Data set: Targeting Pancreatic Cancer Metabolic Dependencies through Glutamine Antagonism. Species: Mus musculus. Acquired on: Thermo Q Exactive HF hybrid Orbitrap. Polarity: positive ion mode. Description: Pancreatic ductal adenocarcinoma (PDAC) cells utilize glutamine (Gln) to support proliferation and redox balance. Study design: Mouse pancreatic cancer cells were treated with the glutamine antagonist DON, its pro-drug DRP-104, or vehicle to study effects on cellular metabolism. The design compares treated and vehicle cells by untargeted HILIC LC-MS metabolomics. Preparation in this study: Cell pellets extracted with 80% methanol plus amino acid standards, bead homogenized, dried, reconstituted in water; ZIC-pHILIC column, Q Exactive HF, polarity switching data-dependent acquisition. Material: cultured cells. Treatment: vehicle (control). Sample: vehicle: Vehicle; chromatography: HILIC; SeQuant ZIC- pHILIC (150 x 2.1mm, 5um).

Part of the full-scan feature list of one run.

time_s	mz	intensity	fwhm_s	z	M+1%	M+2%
190	121.9637	1.6e5	5	-	-	-
190	327.2005	1.4e5	11	-	-	-
190	267.1797	9.2e4	10	-	-	-
190	203.1388	7.6e4	11	-	-	-
190	286.3098	6.4e4	33	-	-	-
190	243.2064	4.3e4	11	-	-	-
190	190.0893	3.6e4	7	-	-	-
191	78.0690	5.6e4	17	-	-	-
191	123.0804	5.2e4	25	-	-	-
191	122.0001	3.1e4	8	-	-	-
194	245.1855	1.5e5	11	-	-	-
194	230.1747	1.3e5	9	-	-	-
194	78.0839	1.1e5	5	-	-	-
194	342.2379	1.1e5	12	-	-	-
194	353.2071	4.6e4	19	-	-	-
194	309.1900	4.5e4	7	-	-	-
194	317.2103	4.4e4	7	-	-	-
195	78.0604	1.3e5	12	-	-	-
195	193.1334	8.1e4	247	-	-	-
195	181.0646	4.5e4	12	-	-	-
195	185.1282	4.2e4	19	-	-	-
195	782.6032	3.3e4	9	-	-	-
196	545.2697	1.2e5	8	-	-	-
196	179.1276	9.3e4	8	-	-	-
196	265.1543	6.5e4	8	-	-	-
196	179.1063	5.1e4	8	-	-	-
196	222.1120	4.9e4	9	-	-	-
196	111.0918	4.3e4	5	-	-	-
196	209.1380	4.3e4	13	-	-	-
197	78.0828	1.6e5	12	-	-	-
197	340.2587	1.5e5	9	-	-	-
197	279.1488	1.3e5	6	-	-	-
197	215.1274	8.5e4	7	-	-	-
197	352.7073	7.9e4	15	-	-	-
197	174.1487	6.8e4	19	-	-	-
197	180.1016	4.9e4	25	-	-	-
197	195.0875	4.8e4	9	-	-	-
199	239.1387	1.8e5	15	-	-	-
199	216.1590	1.5e5	6	-	-	-
199	176.0738	1.1e5	6	-	-	-
199	342.2628	1.1e5	10	-	-	-
199	220.0966	1.0e5	7	-	-	-
199	117.1023	9.3e4	8	-	-	-
199	201.1120	9.1e4	10	-	-	-
199	230.1236	7.6e4	6	-	-	-
199	245.1378	7.3e4	8	-	-	-
199	204.1227	7.2e4	8	-	-	-
199	267.1585	7.1e4	15	-	-	-
199	632.3026	6.8e4	6	-	-	-
199	285.1691	6.5e4	6	-	-	-
199	185.1171	6.4e4	22	-	-	-
199	227.1274	6.3e4	12	-	-	-
199	187.1439	6.1e4	16	-	-	-
199	121.1012	6.1e4	35	-	-	-
199	184.1329	5.6e4	12	-	-	-
199	120.0808	5.6e4	30	-	-	-
199	149.0959	5.4e4	20	-	-	-
199	85.0653	5.4e4	12	-	-	-
199	153.0908	4.7e4	24	-	-	-
199	295.1895	4.6e4	8	-	-	-
199	177.1120	4.5e4	8	-	-	-
199	281.2662	4.4e4	22	-	-	-
199	199.0961	4.2e4	8	-	-	-
200	279.1367	5.6e4	19	-	-	-
200	265.0027	5.3e4	8	-	-	-
200	380.1726	5.2e4	17	-	-	-
200	142.1224	4.7e4	15	-	-	-
200	694.5631	4.4e4	20	-	-	-
200	141.0908	4.2e4	16	-	-	-
200	288.1912	4.1e4	6	-	-	-
200	334.3096	3.7e4	5	-	-	-
202	121.9846	1.9e5	5	-	-	-
202	149.0741	1.2e5	22	-	-	-
202	228.1226	5.1e4	35	-	-	-
202	299.2768	4.8e4	21	-	-	-
202	202.1798	4.4e4	29	-	-	-
202	237.1228	4.0e4	19	-	-	-
203	121.9637	1.6e5	16	-	-	-
203	302.9873	1.4e5	27	-	-	-
203	124.0869	9.8e4	44	-	-	-
203	169.0857	4.8e4	17	-	-	-
203	771.5714	4.3e4	21	-	-	-
203	465.3444	4.2e4	25	-	-	-
203	274.2736	3.9e4	25	-	-	-
203	336.1466	3.7e4	12	-	-	-
204	280.2629	1.7e5	78	-	-	-
204	122.0064	1.4e5	9	-	-	-
204	212.1499	1.1e5	26	-	-	-
204	261.1263	7.7e4	13	-	-	-
204	105.9539	5.3e4	70	-	-	-
204	823.6370	4.2e4	25	-	-	-
204	156.1017	4.0e4	15	-	-	-
206	263.0809	1.2e5	21	-	-	-
206	428.0492	6.5e4	57	-	-	-
206	165.1121	5.0e4	16	-	-	-
206	629.5482	4.4e4	31	-	-	-
206	193.1294	4.1e4	48	-	-	-
206	212.2066	3.7e4	42	-	-	-
207	121.9871	1.9e5	18	-	-	-
207	78.0828	1.6e5	5	-	-	-
